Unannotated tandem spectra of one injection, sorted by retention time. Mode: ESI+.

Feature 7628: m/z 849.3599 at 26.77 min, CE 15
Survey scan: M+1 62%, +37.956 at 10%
strong (>30%): 832.3073 272.0469 490.8692 529.2869 200.9555 72.9351 79.9883 198.7988 833.2653 63.9393 686.6597 729.0425 647.4100 789.3373 50.0417 708.9846 681.0523 834.6859 293.2188 75.0587 556.2360 749.0674 441.3260 496.5678 683.4735 783.1045 68.0254 167.9485

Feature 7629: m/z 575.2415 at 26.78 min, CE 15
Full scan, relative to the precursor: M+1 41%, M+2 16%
strong (>30%): 575.2447
medium (5-30%): 264.9816 230.2064 378.2200 80.0504 174.9623 458.1243
weak (<5%): 456.3878 543.4395 548.7615 499.1127 341.1082 175.0559 432.8348 215.0208 572.8969 451.0018 518.4014 548.5974 256.0175 298.1684 447.0070 548.9987 358.9241

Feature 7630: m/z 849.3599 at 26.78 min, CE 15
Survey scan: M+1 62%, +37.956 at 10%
strong (>30%): 107.9760 156.1115 752.1032
medium (5-30%): 511.9786 451.0000 687.6445 322.1333 422.6869 565.4836 634.7819 785.9146 611.0869 834.2734 233.2534 445.0149 355.0692 553.0344 673.1134 746.6469 820.9015 510.9997 697.1991 630.8673 774.2039 472.9712 714.6056 517.0596 739.0672

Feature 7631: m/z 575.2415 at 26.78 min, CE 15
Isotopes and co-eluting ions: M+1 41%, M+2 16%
strong (>30%): 575.2418
medium (5-30%): 566.5529
weak (<5%): 147.0429 71.0867 415.1600 552.8546 249.9792 288.1228 444.3336 434.9820 552.4282 551.2063 455.3710 507.3994 564.3184 504.5308 151.1499 255.0152 531.4037 221.0453 446.8196 414.9840

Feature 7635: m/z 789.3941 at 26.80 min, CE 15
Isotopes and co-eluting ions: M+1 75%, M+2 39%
strong (>30%): 375.0025 151.0960 416.0406 724.7707 493.0735 533.1114 414.0222 283.0506
medium (5-30%): 298.9703 161.0796 493.0869 451.0338 611.1546 647.0033 655.2135 197.0797 177.1458 284.0682 470.3605 663.6890 729.5651 689.8390 223.0924 425.5005 774.1398 759.7166 372.9820 533.8123

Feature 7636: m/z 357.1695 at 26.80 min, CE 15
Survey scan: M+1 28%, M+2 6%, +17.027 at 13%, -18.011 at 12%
strong (>30%): 268.3000 119.0847 91.0542
medium (5-30%): 308.0363 240.2704 179.0348 228.1436 288.3268 328.9676 227.7473 315.9970 218.1940 89.0409 238.9512 344.9821 120.0894 136.1149 197.0495 343.9551 298.9760 314.0219 226.8923

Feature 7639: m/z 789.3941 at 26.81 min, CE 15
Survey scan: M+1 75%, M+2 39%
strong (>30%): 620.8505 375.0010 653.2103 775.2822 223.0919 415.0322 168.0090 737.3386 375.9995 376.0099 654.2002 533.2617 567.1277 299.9738 768.5751 659.3253 773.2952 425.1782 452.0295 548.9918 245.1619 312.9462 612.1754 756.4357 755.6307 535.1259 454.0155 375.0184

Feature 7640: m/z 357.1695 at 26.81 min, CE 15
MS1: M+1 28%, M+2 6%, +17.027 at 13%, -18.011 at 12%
strong (>30%): 268.3004 91.0531
medium (5-30%): 294.9197 119.0855 94.0666 117.0695 240.2692 328.9807 93.0692 120.0862 342.7933 326.9564 316.0213 217.1031 261.0192 311.0014 326.9658 192.9776
weak (<5%): 193.0498 328.9482 179.0341 313.9529

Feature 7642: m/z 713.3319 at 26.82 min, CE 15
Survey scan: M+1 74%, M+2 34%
strong (>30%): 239.0030 313.0193 355.0671
medium (5-30%): 240.0044 356.0667 315.0351 357.0781 357.0856 252.9810 314.0226 241.0012 475.1648 475.1467 353.0428 315.0131 353.0504 236.2628 358.0858 473.1376 253.9801 713.3367
weak (<5%): 309.2891 359.0820 613.1848 357.0688 473.1507 154.0117 477.1601

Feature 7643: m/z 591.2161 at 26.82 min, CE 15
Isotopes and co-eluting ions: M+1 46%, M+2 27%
strong (>30%): 591.2142 365.4398
medium (5-30%): 149.0941 152.8637 518.4623 449.4420 354.6844 471.2437 374.6722 447.3985 466.3498 131.0327 315.0003 378.9886 285.9751 555.3035 459.1052 577.3910 111.0428 70.8992 437.2701 485.7540 494.3546 495.4843 533.5982 278.1858 535.2449 146.0538

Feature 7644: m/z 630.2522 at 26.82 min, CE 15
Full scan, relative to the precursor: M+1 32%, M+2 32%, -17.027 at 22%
strong (>30%): 314.9982 315.9977 330.9953 294.9945 595.2168 312.9827 316.9998
medium (5-30%): 475.1229 355.0287 254.9616 476.1209 332.0025 357.0452 392.0280 239.9653 255.9621 596.2195 240.9647 295.9950 373.0379 356.0309 475.1313 237.9544 409.8113 330.0212 477.1164 241.9466 331.9947

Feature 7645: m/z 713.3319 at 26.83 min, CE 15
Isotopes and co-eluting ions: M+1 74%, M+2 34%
strong (>30%): 239.0045 313.0190 357.0809 355.0659 356.0681
medium (5-30%): 240.0032 241.0000 713.3295 475.1604 315.0320 593.2374 316.0381 314.0157 353.0501 358.0861 314.0218 315.0399 473.1488 354.0457 329.0153 315.0185 358.0692 476.1573
weak (<5%): 341.0516 314.0292 224.9856 475.1518 476.1697

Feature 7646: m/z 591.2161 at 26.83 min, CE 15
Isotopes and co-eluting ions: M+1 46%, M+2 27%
strong (>30%): 591.2130 207.8826 315.0037
medium (5-30%): 438.2819 270.7538 505.4183 472.1162 221.0503 531.2966 392.3522 255.0310 337.1065 340.1368 89.9578 175.0587 473.2272 574.5020 352.0303 447.9254

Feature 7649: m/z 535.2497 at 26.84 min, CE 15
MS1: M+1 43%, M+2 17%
strong (>30%): 255.0321 179.0008 253.0168
medium (5-30%): 256.0324 297.0795 180.9983 254.0172 257.0317 180.0016 298.0795 194.9954 192.9801
weak (<5%): 254.0220 179.9967 273.0453 271.0296 176.9846

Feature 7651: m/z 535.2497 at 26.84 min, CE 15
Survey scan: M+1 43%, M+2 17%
strong (>30%): 179.0010 255.0320 253.0165
medium (5-30%): 256.0329 297.0799 254.0172 180.0022 194.9955 257.0312 180.9986
weak (<5%): 192.9794 298.0811 257.0252 415.1552 295.0667 273.0412 299.0782

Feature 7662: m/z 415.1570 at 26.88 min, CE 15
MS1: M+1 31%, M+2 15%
strong (>30%): 88.9969 179.0915 182.9515 308.0008 172.8985 86.8891 199.9447 305.6813 54.0396 353.3873 372.8766 329.9452 79.9253 280.2015 315.9223 191.1397 412.3814 284.2627
medium (5-30%): 282.1369 167.8687 307.3841 406.0059 116.9050 167.9397 123.8584 253.9501 341.0922 82.9208

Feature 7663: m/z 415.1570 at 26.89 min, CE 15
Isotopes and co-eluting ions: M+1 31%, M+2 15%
strong (>30%): 400.9793 340.6730 372.9837 283.2623 394.4849 255.0353 346.8640 256.0404 398.3883 232.0135 218.8515 374.9881 255.0095 350.0868 372.3738 372.9218
medium (5-30%): 308.6883 402.3814 315.8299 281.8817

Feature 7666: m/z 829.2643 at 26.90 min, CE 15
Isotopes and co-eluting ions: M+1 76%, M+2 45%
strong (>30%): 829.2612
medium (5-30%): 415.9460 767.1519 660.2972 808.3376 328.3738 715.9134 423.2580 755.4960 58.9668 237.9215 439.6516 515.7789 606.2233 370.3191 441.2953 68.0442 749.3727 167.8034 304.7929 494.5844 194.1076 282.0755 797.0500 609.6613 182.9446 405.1251 582.3127

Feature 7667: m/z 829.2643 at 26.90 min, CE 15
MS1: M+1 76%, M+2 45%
strong (>30%): 829.2668 829.2557
medium (5-30%): 586.3972 674.0773 153.9954 457.1330 759.9496 300.8022 240.1288 660.8900 346.3314 73.0665 614.9032 168.0625 195.2309 295.7731 725.3279 360.2088 417.0323 654.1395 689.2216 425.7632 451.2589 363.0288 432.9570 376.3976 704.9008 727.4578

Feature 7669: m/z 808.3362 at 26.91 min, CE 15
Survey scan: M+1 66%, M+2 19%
strong (>30%): 375.0023 653.2016 415.0337 773.2981 413.0161 654.2084 451.0323 655.1941 161.0778 376.0005 774.3054
medium (5-30%): 654.1946 653.2151 493.0770 377.0031 775.3040 611.1537 299.9734 417.0289 298.9690 223.0899 535.1188 414.0131 612.1575 197.0792 416.0346 613.1593 223.0969

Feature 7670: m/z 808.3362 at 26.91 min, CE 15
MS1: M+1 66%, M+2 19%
strong (>30%): 375.0028 415.0317 653.2034 773.2979 654.2081 653.2133 655.2064 774.3010
medium (5-30%): 223.0932 161.0782 413.0162 298.9711 775.3026 376.0044 372.9861 493.0819 376.9996 265.1399 612.1595 451.0325 535.1262 533.1161 416.0324 611.1606 417.0515 534.1173 569.1144 299.9737

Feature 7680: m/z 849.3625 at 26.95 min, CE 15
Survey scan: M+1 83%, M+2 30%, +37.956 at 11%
strong (>30%): 551.0276 68.9090 841.6523 79.9263 83.0291 121.0457 533.3854 80.0445 832.2786 579.0317 276.8396 550.2132 135.0636 312.2969 167.8627 386.9701 731.0762 79.0523 188.2148 829.2609 244.0450 526.1243 725.4716 170.1363 806.8166 91.9508 342.3251 353.6767

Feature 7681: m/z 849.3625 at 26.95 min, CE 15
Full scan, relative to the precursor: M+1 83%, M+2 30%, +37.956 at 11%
strong (>30%): 222.8999 437.8764 821.0026 743.9075 387.9489 831.2812 833.2937 833.2711 833.2430 135.0612 443.9196 702.3857 832.2867 510.9876 657.0997
medium (5-30%): 446.9649 727.3490 593.0825 163.0894 490.0159 159.0648 475.0071 691.6384 817.1429 751.7708 135.0662 832.2688 727.4108

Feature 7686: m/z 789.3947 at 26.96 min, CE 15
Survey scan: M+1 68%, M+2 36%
strong (>30%): 135.0633 773.2834 298.9704 375.0107 121.0457 773.2959 413.0184 653.2070 299.9712 609.9704 451.0303 416.0402 533.1082 775.1371 493.0771 535.1337 593.2280 240.9995
medium (5-30%): 528.0658 688.5103 652.3580 670.5020 448.9503 564.2854 165.0724 414.0153 655.1998 493.3286

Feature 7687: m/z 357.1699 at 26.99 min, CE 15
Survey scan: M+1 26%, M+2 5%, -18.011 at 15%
strong (>30%): 268.2994
medium (5-30%): 119.0864 193.0194 342.9634 328.0229 300.2566 204.0812 325.9549 195.9736 298.8979 253.9468 256.9439 294.1713 271.2163 316.9916 260.2404 254.9415 92.0546 273.1248 220.2048 104.0096 179.0048 323.9960 91.0544 327.9669

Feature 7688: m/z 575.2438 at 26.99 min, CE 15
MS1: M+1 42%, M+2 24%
strong (>30%): 575.2424
weak (<5%): 135.0434 374.9990 407.1907 253.0210 159.0648 379.3105 442.9575 498.2819 179.0008 228.1863 258.0302 558.4030 294.3177 443.3125 490.0573 193.0156 295.1463 449.9194 555.3369

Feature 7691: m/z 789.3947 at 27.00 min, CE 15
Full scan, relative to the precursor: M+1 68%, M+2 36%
strong (>30%): 375.0018 654.2110 653.1985 415.0346 135.0622 774.2896 416.0296 376.0061 656.1995 493.0771 265.1450 413.0055 628.1110 376.9962 427.9771 774.2996 554.4023 655.2067 653.1901 452.0287
medium (5-30%): 773.3188 773.2770 492.0393 494.0815 557.7698 775.2826 551.4999 491.0461

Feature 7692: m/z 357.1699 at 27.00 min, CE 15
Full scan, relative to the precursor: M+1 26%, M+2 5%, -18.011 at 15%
strong (>30%): 268.3002 91.0555
medium (5-30%): 265.9783 346.9512 126.9213 238.1899 333.0070 240.2638 269.3051 197.9765 179.0027 196.0899 343.0282 103.0023 165.9506 174.0870 196.0456 251.0419 65.0377 194.9495 194.9775 342.9591 315.9516

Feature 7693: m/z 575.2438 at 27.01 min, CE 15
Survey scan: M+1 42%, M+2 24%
strong (>30%): 575.2418
weak (<5%): 539.3405 384.3935 305.8610 363.2745 511.8793 426.9500 505.9445 557.4174 184.0029 474.0987 330.1157

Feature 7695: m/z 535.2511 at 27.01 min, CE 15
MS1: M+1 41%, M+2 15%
strong (>30%): 255.0320 179.0013 253.0165
medium (5-30%): 297.0779 256.0335 180.0008 254.0183 257.0284 194.9956 180.9982 298.0790 192.9807
weak (<5%): 415.1559 238.9991 416.1588 271.0303 281.0496 299.0793 331.0621

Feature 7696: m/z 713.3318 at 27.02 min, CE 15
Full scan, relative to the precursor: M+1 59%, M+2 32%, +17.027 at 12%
strong (>30%): 239.0046 313.0193 355.0668
medium (5-30%): 315.0335 357.0833 356.0703 240.0046 241.0004 475.1622 314.0221 315.0160 316.0344 476.1640 359.0789 353.0529 252.9862 474.1440 358.0663 357.0644 341.0476
weak (<5%): 477.1601 475.7702 315.0409 477.1490 314.0288 131.0269 242.0043 532.9064

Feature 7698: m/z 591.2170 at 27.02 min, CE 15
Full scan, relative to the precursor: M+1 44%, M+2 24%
strong (>30%): 591.2114 591.2238 532.2981
medium (5-30%): 553.4611 513.9039 273.9272 491.5981 562.0759 570.8042 559.3712 313.2697 81.0703 413.2170 180.0155 533.0525 355.0537 64.0494 179.9995 278.9958 454.8044

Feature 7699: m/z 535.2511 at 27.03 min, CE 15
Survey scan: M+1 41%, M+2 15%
strong (>30%): 179.0008 255.0319 253.0159
medium (5-30%): 297.0782 256.0333 254.0170 180.0007 180.9991 194.9951 257.0289 298.0787 192.9784
weak (<5%): 271.0255 273.0441 295.0635 373.1068 210.9943 298.0859 257.0378 299.0765

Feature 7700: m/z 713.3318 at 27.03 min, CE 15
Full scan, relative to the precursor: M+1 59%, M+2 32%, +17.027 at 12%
strong (>30%): 239.0042 313.0201 355.0649
medium (5-30%): 475.1583 315.0354 240.0031 357.0786 593.2364 353.0513 356.0676 358.0842 241.0035 314.0179 357.0627 476.1695 594.2477 315.0248 252.9832 316.0359 429.0866 474.1470 357.0863
weak (<5%): 389.0448 381.9420 240.9960 315.0144 477.1593 595.2416

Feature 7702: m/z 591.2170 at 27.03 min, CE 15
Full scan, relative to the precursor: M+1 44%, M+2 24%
strong (>30%): 591.2191 449.3644 180.0783
medium (5-30%): 473.0882 76.0766 498.3334 255.0292 313.9540 443.0062 353.0500 576.9214

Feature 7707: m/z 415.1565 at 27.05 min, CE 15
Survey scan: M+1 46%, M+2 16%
strong (>30%): 177.8741 374.9134 78.9299 240.2063 80.9706 262.0699 112.9394 72.9703 161.0004 342.8340 81.0933 226.7847 285.0223 220.7632 411.7033 387.8843 380.0514 404.9677 410.3813 81.0075 177.0579 241.1148 80.0332 259.8370 284.7087 371.1188 392.2223 180.0022

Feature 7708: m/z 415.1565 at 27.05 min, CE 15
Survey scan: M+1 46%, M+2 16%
strong (>30%): 253.9821 349.2615 220.8367 139.0964 253.0164 173.0971 328.9463 138.0339 360.0076 280.9646 295.9275 66.0939 121.0487 311.1415 350.2873 402.9556 177.9672 342.2991 372.9137 93.0702 314.9251 342.9502 399.0034 119.9963 254.7934 255.0350 363.2996 372.9883

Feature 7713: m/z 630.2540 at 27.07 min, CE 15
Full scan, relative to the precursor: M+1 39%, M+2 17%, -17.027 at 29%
strong (>30%): 314.9994 294.9919 330.9944
medium (5-30%): 316.0002 238.9657 317.0003 595.2199 295.9950 355.0331 80.9505 356.0338 278.9981 254.9619 373.0391 357.0397 476.1228 391.0330 477.2351 81.9811 283.0479 355.0249 240.1584 312.9846 374.0396 68.9126 331.9972 422.1482 397.0741

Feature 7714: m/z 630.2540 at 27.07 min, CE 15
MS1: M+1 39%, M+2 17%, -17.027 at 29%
strong (>30%): 314.9986 238.9685 294.9946 330.9966 355.0319 316.9966
medium (5-30%): 278.9995 240.9623 316.0035 475.1296 279.9992 391.0353 312.9874 315.9975 374.0386 355.0399 533.9234 523.8007 596.2236 312.9806 357.0439 497.3796 391.0291 595.2040 255.9602 252.9479 295.9986 397.0774

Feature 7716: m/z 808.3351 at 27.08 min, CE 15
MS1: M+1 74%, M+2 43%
strong (>30%): 653.2034 375.0016 413.0178 773.3010 774.3038 654.2003
medium (5-30%): 415.0367 376.0047 415.0267 298.9693 493.0764 372.9869 655.2089 775.2965 223.0914 494.0829 773.2838 656.2017 185.8133 452.0310 161.0785 415.0146 414.0138 533.1119 159.0619 656.2157 775.3163 373.9883

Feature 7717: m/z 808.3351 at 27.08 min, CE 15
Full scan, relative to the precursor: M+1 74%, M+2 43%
strong (>30%): 375.0020 653.2042 654.2074 415.0338 416.0333 773.3013
medium (5-30%): 774.2927 376.0028 655.2061 376.9996 493.0786 535.1254 413.0189 536.1285 491.0616 774.3073 223.0928 298.9718 415.0218 451.0316 413.0125 534.1113 417.0303 299.9724 135.0617 161.0773 372.9885 388.9825

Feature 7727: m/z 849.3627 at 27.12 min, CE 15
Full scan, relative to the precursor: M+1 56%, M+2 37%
strong (>30%): 533.5693 122.0021 80.9464 394.0515 140.9147 80.9611 106.0116 53.0557 81.9623 143.9075 322.7334 80.8786 446.2517 293.9432 726.2913 528.6199 678.8839 374.6512 750.4725 547.9001 789.4108 468.3303 829.2471 401.6527 666.3471 244.2026 388.1812 476.9960

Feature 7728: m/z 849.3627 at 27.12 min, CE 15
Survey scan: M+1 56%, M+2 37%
strong (>30%): 388.4236 372.9227 125.0947 833.2652 780.5341 552.0222 801.7433 510.9978 754.3405 135.0637 835.2725 377.2573 553.0807 501.4257 503.5174
medium (5-30%): 737.2580 772.2543 772.8517 179.0383 309.6798 388.9740 725.4955 367.0207 570.4494 747.8417 761.7962 82.9298 449.9871

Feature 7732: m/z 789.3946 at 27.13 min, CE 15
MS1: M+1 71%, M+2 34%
strong (>30%): 159.9150 494.0800 653.2060 298.9724 161.0796 375.0011
medium (5-30%): 91.9035 415.0301 655.2119 654.2071 659.5684 354.9919 782.3592 454.0193 615.5204 681.9081 354.4024 451.0334 378.0059 327.8437 392.9890 394.1255 744.1309 773.2995 375.0106 264.8974 415.3513 121.0481

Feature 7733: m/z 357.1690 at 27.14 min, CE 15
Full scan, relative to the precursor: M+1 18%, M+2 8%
strong (>30%): 268.3003
medium (5-30%): 194.9752 91.0545 298.1145 73.8926 259.1562 342.9552 297.1139 326.9998 269.3087 327.6912 243.2031
weak (<5%): 190.1602 316.9265 342.9641 268.7724 299.0036 121.0121 196.8219 343.9682 161.1319

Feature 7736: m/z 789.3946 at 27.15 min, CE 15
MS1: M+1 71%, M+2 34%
strong (>30%): 653.2106 374.9979 413.0177 611.1567 653.1990 222.0791 135.0616 161.0756 493.0819 298.9704 375.9962 654.2076 197.0798 375.0078 376.0089
medium (5-30%): 193.1992 655.2076 497.4106 451.0365 776.7255 417.0547 611.8162 223.0879 374.9641 451.0219 224.0937 220.2466 312.9855

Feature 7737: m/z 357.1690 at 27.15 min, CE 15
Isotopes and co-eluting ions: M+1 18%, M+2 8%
strong (>30%): 268.2996
medium (5-30%): 91.0537 342.9571 314.9832 193.9802 252.9480 314.9955 277.7292 346.9821 342.9682 296.9887 328.9511
weak (<5%): 180.0356 268.2296 269.2982

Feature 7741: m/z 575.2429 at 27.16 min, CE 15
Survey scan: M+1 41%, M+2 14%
strong (>30%): 575.2379 575.2487
medium (5-30%): 82.0128 343.3080 80.9819 68.9147 176.8329 332.3748 97.9861 179.2231 79.9077 126.9932 65.0574 243.9780 326.9413 392.3095 501.1482 65.0234 525.8865 54.8988 142.9111 209.8983 215.8152 254.9370 480.9997 186.9292 51.0296 267.8903

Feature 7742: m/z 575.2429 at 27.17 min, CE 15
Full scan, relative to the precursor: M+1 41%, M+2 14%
strong (>30%): 575.2408
medium (5-30%): 277.2536 536.4208 557.2289 451.2294 323.3427 79.9566
weak (<5%): 324.9553 358.1240 418.4484 444.3338 461.6689 524.9117 535.2706 167.1703 78.9032 379.2609 259.0295 310.0604 194.9981 412.3592 465.1516 416.8941 455.7589 454.0449 513.0421 350.7042 437.9468

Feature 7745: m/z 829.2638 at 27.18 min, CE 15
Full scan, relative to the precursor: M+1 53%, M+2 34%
strong (>30%): 829.2613
medium (5-30%): 754.3105 81.0389 526.8730 775.2938 402.8854 552.3241 589.6962 703.8009 178.9442 370.1226 82.8725 422.0593 80.0079 89.9444 181.0634 233.7733 686.6703 696.5313 633.2791 615.1293 744.0193 789.3802 68.9456 248.8918 358.8016 297.1916 469.1743

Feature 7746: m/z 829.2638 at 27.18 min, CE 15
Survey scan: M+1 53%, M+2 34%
strong (>30%): 829.2654
medium (5-30%): 277.0399 658.1161 495.0690 501.1094 591.3527 789.1408 600.3882 557.8135 336.3443 612.3113 168.8935 762.9348 283.1547 261.8789 371.1609 754.6764 811.4557 804.1578 201.8005 748.6341 458.2391 739.5378 770.3331 774.8210 684.5988 624.2697 728.0179

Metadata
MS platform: Waters SYNAPT G2-S
